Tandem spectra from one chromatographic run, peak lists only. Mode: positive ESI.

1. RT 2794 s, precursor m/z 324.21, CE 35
268.2137 -> 100

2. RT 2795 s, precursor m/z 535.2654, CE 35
356.0728 -> 6; 373.3430 -> 35; 481.4085 -> 6; 499.4073 -> 33; 517.3828 -> 100
518.5330 -> 6

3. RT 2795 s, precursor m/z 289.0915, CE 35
108.9400 -> 7; 126.9736 -> 73; 140.9797 -> 7; 147.0523 -> 5; 150.9970 -> 4
198.9458 -> 5; 210.9486 -> 6; 223.0220 -> 17; 226.8343 -> 9; 240.8438 -> 6
243.0412 -> 5; 244.1479 -> 10; 248.2107 -> 7; 252.9316 -> 72; 260.2003 -> 6
261.1170 -> 16; 271.1410 -> 100

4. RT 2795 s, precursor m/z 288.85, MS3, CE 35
152.8712 -> 7; 168.5640 -> 18; 195.1349 -> 32; 206.9859 -> 22; 243.3543 -> 75
253.1606 -> 53; 271.2990 -> 100

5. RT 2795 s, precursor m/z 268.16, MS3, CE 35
212.0908 -> 100; 213.1881 -> 7

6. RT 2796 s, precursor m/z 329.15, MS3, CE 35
99.1440 -> 5; 127.0120 -> 35; 172.2958 -> 5; 185.2426 -> 53; 203.9991 -> 14
256.2369 -> 13; 257.2983 -> 18; 270.1459 -> 9; 275.0157 -> 17; 283.2048 -> 33
285.0244 -> 5; 287.8806 -> 6; 293.1588 -> 13; 300.8920 -> 7; 311.3304 -> 100
312.0550 -> 8; 321.0183 -> 6

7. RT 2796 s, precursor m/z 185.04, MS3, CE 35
61.2427 -> 24; 99.0103 -> 6; 121.0616 -> 10; 139.0526 -> 100; 156.9851 -> 8

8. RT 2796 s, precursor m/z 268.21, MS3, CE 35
212.0530 -> 100; 252.1256 -> 5

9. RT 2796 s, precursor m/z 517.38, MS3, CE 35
300.1185 -> 13; 356.3777 -> 15; 373.3008 -> 100; 400.3186 -> 7; 444.6164 -> 8
454.3101 -> 5; 463.4569 -> 5; 471.3970 -> 4; 481.3592 -> 24; 482.5956 -> 5
499.3326 -> 55; 500.3854 -> 40

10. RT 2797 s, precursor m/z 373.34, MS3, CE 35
300.3180 -> 16; 311.3016 -> 11; 356.3523 -> 100

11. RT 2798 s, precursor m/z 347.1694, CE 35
126.9443 -> 23; 149.0378 -> 4; 184.9683 -> 67; 202.9748 -> 100; 256.0886 -> 7
265.1164 -> 4; 270.1150 -> 10; 274.1852 -> 16; 275.1644 -> 7; 280.8613 -> 7
293.1954 -> 66; 311.0224 -> 42; 329.2107 -> 96; 330.1237 -> 4

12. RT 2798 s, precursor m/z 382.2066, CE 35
292.1739 -> 7; 336.0813 -> 5; 338.1536 -> 4; 347.0372 -> 100; 364.1939 -> 18
365.1166 -> 12

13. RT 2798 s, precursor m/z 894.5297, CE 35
547.4354 -> 4; 562.9908 -> 4; 573.3492 -> 21; 581.6911 -> 8; 583.5108 -> 8
591.4150 -> 41; 609.5140 -> 100; 763.7698 -> 5; 876.3514 -> 17

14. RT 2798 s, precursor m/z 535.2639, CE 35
373.3012 -> 23; 415.2776 -> 4; 481.2943 -> 11; 499.3356 -> 27; 517.2613 -> 100
518.3086 -> 4

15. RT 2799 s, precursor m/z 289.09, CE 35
96.9702 -> 4; 117.1037 -> 5; 126.9838 -> 68; 144.9756 -> 23; 168.8841 -> 9
186.9469 -> 4; 193.1345 -> 5; 200.0575 -> 6; 217.1367 -> 8; 225.1941 -> 11
234.9376 -> 10; 239.7636 -> 5; 243.1458 -> 27; 252.9056 -> 51; 258.9610 -> 6
271.1547 -> 100

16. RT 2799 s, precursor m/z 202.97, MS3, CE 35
185.0914 -> 100

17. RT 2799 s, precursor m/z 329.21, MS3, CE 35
177.1398 -> 5; 185.1331 -> 32; 227.0700 -> 5; 235.2857 -> 7; 241.0388 -> 5
269.1264 -> 8; 270.2472 -> 6; 273.1180 -> 9; 301.1166 -> 17; 311.2368 -> 100

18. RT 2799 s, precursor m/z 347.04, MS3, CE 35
175.0108 -> 11; 185.1258 -> 100; 202.9070 -> 79; 254.4938 -> 13; 279.1443 -> 23
293.1494 -> 93; 311.2055 -> 26; 318.6634 -> 6; 329.3101 -> 62

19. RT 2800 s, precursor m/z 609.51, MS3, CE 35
551.7947 -> 5; 573.5217 -> 8; 591.4200 -> 100

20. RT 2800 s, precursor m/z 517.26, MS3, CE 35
288.3907 -> 4; 356.2952 -> 9; 373.2736 -> 100; 379.1887 -> 11; 415.3583 -> 5
426.1301 -> 9; 437.5101 -> 17; 480.8167 -> 9; 481.4990 -> 20; 482.4594 -> 8
489.5783 -> 5; 499.4030 -> 94; 500.2320 -> 16

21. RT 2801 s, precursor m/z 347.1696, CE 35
126.9853 -> 20; 139.1204 -> 4; 185.1279 -> 86; 189.1906 -> 5; 202.9704 -> 100
270.1287 -> 8; 280.9696 -> 12; 287.2245 -> 5; 293.0587 -> 76; 301.1800 -> 5
311.1349 -> 49; 329.1801 -> 73; 330.0735 -> 9; 338.1830 -> 5

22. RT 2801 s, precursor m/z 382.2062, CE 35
347.1526 -> 100; 363.4404 -> 4; 364.0589 -> 5; 364.9392 -> 15

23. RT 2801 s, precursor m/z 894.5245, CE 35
286.1493 -> 7; 393.2695 -> 5; 442.5273 -> 7; 449.7335 -> 9; 478.3613 -> 15
527.6280 -> 5; 573.1772 -> 18; 581.3943 -> 6; 583.4760 -> 21; 591.4441 -> 90
609.4304 -> 100; 696.4128 -> 21; 732.4067 -> 9; 850.6246 -> 5; 858.6350 -> 12
876.4415 -> 21

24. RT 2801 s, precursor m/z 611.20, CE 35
187.1702 -> 5; 283.1724 -> 6; 286.2151 -> 5; 300.9693 -> 30; 302.1091 -> 13
303.2130 -> 14; 354.9390 -> 17; 414.3868 -> 41; 418.3728 -> 16; 420.2271 -> 10
446.9570 -> 78; 463.4536 -> 11; 464.2756 -> 5; 465.3027 -> 13; 469.3767 -> 8
489.2698 -> 38; 521.5256 -> 14; 574.3005 -> 16; 575.7155 -> 21; 578.7252 -> 13
592.0553 -> 21; 593.0807 -> 100; 602.7940 -> 18

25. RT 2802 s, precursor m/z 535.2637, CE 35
373.3052 -> 21; 462.3746 -> 5; 463.3109 -> 7; 481.2231 -> 14; 499.2870 -> 25
517.2834 -> 100

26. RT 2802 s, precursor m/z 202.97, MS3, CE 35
184.8386 -> 77; 188.4090 -> 100

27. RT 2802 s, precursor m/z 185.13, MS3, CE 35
97.0667 -> 8; 120.9522 -> 8; 130.7127 -> 10; 139.0620 -> 100; 149.0501 -> 11
167.1215 -> 24

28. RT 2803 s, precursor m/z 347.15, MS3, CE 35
127.0328 -> 26; 185.1193 -> 43; 202.8893 -> 67; 262.4930 -> 17; 293.0008 -> 100
311.1494 -> 45; 329.3637 -> 10

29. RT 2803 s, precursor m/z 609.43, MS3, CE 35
311.8705 -> 6; 393.5010 -> 10; 409.3098 -> 15; 460.5384 -> 5; 476.3889 -> 6
519.2923 -> 5; 563.5234 -> 18; 565.3705 -> 6; 573.2925 -> 23; 579.6065 -> 9
581.3358 -> 11; 591.4155 -> 100

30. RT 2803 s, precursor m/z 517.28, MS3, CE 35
356.3370 -> 5; 373.3065 -> 80; 415.0364 -> 8; 415.7479 -> 5; 417.5184 -> 5
420.4659 -> 4; 442.4754 -> 4; 444.3958 -> 7; 463.4150 -> 7; 464.2837 -> 10
481.3839 -> 23; 499.2880 -> 100; 500.4780 -> 35

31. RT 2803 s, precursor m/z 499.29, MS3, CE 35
153.9757 -> 6; 298.1516 -> 4; 312.2927 -> 9; 325.2477 -> 9; 371.3156 -> 5
373.3577 -> 14; 390.1326 -> 12; 391.2975 -> 4; 400.2339 -> 5; 426.2349 -> 14
437.5127 -> 9; 455.3410 -> 7; 463.6341 -> 20; 464.3458 -> 5; 481.2357 -> 100
482.3698 -> 26

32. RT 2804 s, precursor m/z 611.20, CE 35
301.2448 -> 5; 303.1169 -> 10; 310.9302 -> 8; 313.3673 -> 7; 335.1440 -> 7
338.9652 -> 7; 345.1120 -> 14; 371.1100 -> 9; 403.4694 -> 10; 411.4141 -> 4
413.1646 -> 15; 416.3610 -> 5; 429.0856 -> 33; 430.9857 -> 29; 436.9615 -> 21
447.1119 -> 100; 449.1468 -> 31; 464.2304 -> 74; 465.1172 -> 37; 467.1611 -> 5
472.6773 -> 6; 485.5311 -> 31; 489.0018 -> 24; 491.0349 -> 17; 520.7231 -> 20
527.9255 -> 11; 544.4242 -> 15; 545.0946 -> 23; 556.6110 -> 4; 566.5577 -> 8
575.2954 -> 51; 590.3022 -> 12; 592.9361 -> 34; 593.6517 -> 42

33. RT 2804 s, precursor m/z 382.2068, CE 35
311.1121 -> 7; 347.2060 -> 100; 364.3485 -> 13

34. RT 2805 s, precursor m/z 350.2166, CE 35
153.1234 -> 57; 157.0956 -> 45; 169.1642 -> 62; 170.9053 -> 53; 184.9174 -> 25
188.1531 -> 21; 205.9525 -> 57; 242.0798 -> 15; 254.0451 -> 37; 257.2669 -> 70
272.1800 -> 70; 283.2937 -> 33; 291.0746 -> 100; 296.3431 -> 51; 301.0578 -> 94
304.3063 -> 93; 317.8970 -> 21; 322.2157 -> 31

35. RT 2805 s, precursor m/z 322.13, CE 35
250.1397 -> 100; 286.1698 -> 16; 304.1695 -> 7

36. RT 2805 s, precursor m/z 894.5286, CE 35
286.0759 -> 5; 388.0641 -> 6; 460.3361 -> 16; 512.3564 -> 5; 537.3256 -> 6
563.5622 -> 6; 573.2296 -> 22; 581.4427 -> 10; 583.4128 -> 27; 591.5037 -> 61
609.4409 -> 100; 760.9653 -> 4; 876.3717 -> 7

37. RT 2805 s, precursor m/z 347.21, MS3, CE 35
127.2030 -> 27; 185.0118 -> 100; 202.9856 -> 74; 263.2412 -> 6; 280.5424 -> 22
293.0389 -> 64; 310.9818 -> 41; 329.2471 -> 25

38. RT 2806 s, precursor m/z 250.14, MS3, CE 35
190.0013 -> 6; 206.0276 -> 100

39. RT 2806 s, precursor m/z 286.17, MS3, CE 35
188.0049 -> 100; 216.1126 -> 31; 241.9191 -> 21; 243.9878 -> 12; 257.7055 -> 39
268.2024 -> 99

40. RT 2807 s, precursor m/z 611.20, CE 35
270.1277 -> 10; 302.0404 -> 9; 303.2383 -> 47; 345.2766 -> 9; 358.3576 -> 10
369.2627 -> 57; 387.2485 -> 12; 388.9616 -> 8; 407.1718 -> 12; 413.4467 -> 9
428.7268 -> 11; 435.2911 -> 16; 447.1848 -> 81; 448.7286 -> 20; 449.3461 -> 99
465.0093 -> 100; 473.1169 -> 31; 489.1438 -> 40; 490.9258 -> 25; 506.9838 -> 8
519.9926 -> 10; 539.6124 -> 8; 549.8486 -> 12; 564.8629 -> 11; 566.6127 -> 17
567.3417 -> 11; 574.1716 -> 9; 575.2289 -> 6; 576.4890 -> 12; 583.3666 -> 11
592.2930 -> 10; 593.3781 -> 62

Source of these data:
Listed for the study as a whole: food metagenome, blank sample
Acquired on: LTQ-FT (Thermo Fisher Scientific)
Sample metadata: food: Honey; organism: food metagenome
Dataset: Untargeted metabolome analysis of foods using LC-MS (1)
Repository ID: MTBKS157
